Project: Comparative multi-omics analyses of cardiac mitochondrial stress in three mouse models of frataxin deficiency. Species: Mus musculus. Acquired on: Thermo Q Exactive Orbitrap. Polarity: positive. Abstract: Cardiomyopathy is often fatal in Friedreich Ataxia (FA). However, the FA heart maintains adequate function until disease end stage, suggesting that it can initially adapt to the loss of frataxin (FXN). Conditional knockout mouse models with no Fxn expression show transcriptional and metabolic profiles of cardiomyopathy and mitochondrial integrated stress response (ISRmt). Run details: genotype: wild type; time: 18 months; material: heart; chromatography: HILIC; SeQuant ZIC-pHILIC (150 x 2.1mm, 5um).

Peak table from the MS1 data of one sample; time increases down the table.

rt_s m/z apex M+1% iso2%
1149 141.077 5.2e5 - -
1149 155.093 5.2e5 - -
1149 170.092 5.1e5 - -
1149 132.077 5.0e5 - -
1149 127.061 3.6e5 - -
1149 348.070 3.6e5 - -
1149 388.342 3.5e5 22 -
1149 84.044 3.5e5 - -
1149 391.284 3.2e5 27 -
1149 128.045 2.8e5 - -
1149 110.071 2.6e5 - -
1149 154.061 2.6e5 - -
1149 123.066 2.1e5 - -
1149 128.071 2.1e5 - -
1149 102.091 2.1e5 - -
1149 154.072 2.1e5 - -
1149 157.072 2.0e5 - -
1149 86.060 1.9e5 - -
1149 139.048 1.9e5 - -
1149 105.066 1.7e5 - -
1149 125.032 1.6e5 - -
1149 149.023 1.6e5 - -
1149 144.065 1.5e5 - -
1149 167.043 1.5e5 - -
1149 127.048 1.3e5 - -
1149 124.039 1.3e5 - -
1149 108.056 1.3e5 - -
1149 115.095 1.3e5 - -
1149 155.043 1.3e5 - -
1149 178.058 1.3e5 - -
1149 137.059 1.2e5 - -
1149 164.043 1.2e5 - -
1149 141.027 1.2e5 - -
1149 204.123 1.1e5 - -
1149 129.077 1.1e5 - -
1149 139.087 1.1e5 - -
1149 162.112 1.1e5 - -
1149 143.093 1.1e5 - -
1149 112.039 1.1e5 - -
1149 308.091 1.0e5 - -
1149 206.103 9.7e4 - -
1149 152.057 9.3e4 - -
1149 72.044 9.1e4 - -
1149 162.087 8.9e4 - -
1149 98.060 8.6e4 - -
1149 113.082 8.5e4 - -
1149 142.050 8.4e4 - -
1149 176.093 8.4e4 - -
1149 196.083 8.4e4 - -
1149 97.040 8.1e4 - -
1149 146.081 8.0e4 - -
1149 164.093 7.8e4 - -
1149 462.146 7.7e4 - -
1149 125.034 7.6e4 - -
1149 199.169 7.4e4 - -
1149 140.995 7.4e4 - -
1149 304.248 7.3e4 - -
1149 169.058 7.1e4 - -
1149 170.056 7.1e4 - -
1149 236.114 7.0e4 - -
1149 218.103 6.9e4 - -
1149 115.075 6.9e4 - -
1149 160.060 6.8e4 - -
1149 167.081 6.8e4 - -
1149 140.043 6.7e4 - -
1149 370.052 6.7e4 - -
1149 168.113 6.6e4 - -
1149 199.119 6.6e4 - -
1149 193.072 6.3e4 - -
1149 266.088 6.2e4 - -
1149 153.113 6.2e4 - -
1149 140.071 6.1e4 - -
1149 117.102 6.1e4 - -
1149 181.058 6.0e4 - -
1149 217.069 5.9e4 - -
1149 156.038 5.9e4 - -
1149 213.142 5.9e4 - -
1149 169.080 5.8e4 - -
1149 151.048 5.7e4 - -
1149 221.064 5.7e4 - -
1149 220.119 5.6e4 - -
1149 172.152 5.4e4 - -
1149 109.076 5.3e4 - -
1149 229.093 5.2e4 - -
1149 137.046 5.2e4 - -
1149 168.038 5.1e4 - -
1149 190.058 5.0e4 - -
1149 229.154 5.0e4 - -
1149 99.067 4.9e4 - -
1149 151.087 4.8e4 - -
1149 178.971 4.8e4 - -
1149 203.093 4.8e4 - -
1149 96.044 4.7e4 - -
1149 197.067 4.7e4 - -
1149 149.071 4.7e4 - -
1149 202.108 4.7e4 - -
1149 156.066 4.7e4 - -
1149 264.072 4.6e4 - -
1149 160.133 4.6e4 - -
1149 161.117 4.5e4 - -
1149 198.048 4.5e4 - -
1149 206.067 4.5e4 - -
1149 157.122 4.4e4 - -
1149 191.054 4.4e4 - -
1149 172.097 4.3e4 - -
1149 80.049 4.2e4 - -
1149 140.034 4.2e4 - -
1149 248.114 4.0e4 - -
1149 186.124 3.9e4 - -
1151 163.018 3.6e5 - -
1151 205.029 3.5e5 - -
1151 130.159 2.9e5 - -
1151 171.113 2.5e5 - -
1151 234.077 2.1e5 26 -
1151 428.036 1.8e5 - -
1151 104.992 1.7e5 - -
1151 197.165 1.2e5 - -
1151 145.007 1.2e5 - -
1151 141.091 1.0e5 - -
1151 144.102 6.5e4 - -
1151 113.060 6.4e4 - -
1151 142.086 5.9e4 - -
1151 147.113 5.8e4 - -
1151 247.166 5.5e4 - -
1151 259.190 5.3e4 - -
1151 101.060 5.0e4 - -
1151 267.172 4.9e4 - -
1151 194.117 4.8e4 - -
1151 127.112 4.8e4 - -
1151 354.285 4.3e4 - -
1151 149.059 4.2e4 - -
1151 174.076 4.1e4 - -
1151 160.097 3.9e4 - -
1151 113.046 3.8e4 - -
1151 107.070 3.5e4 - -
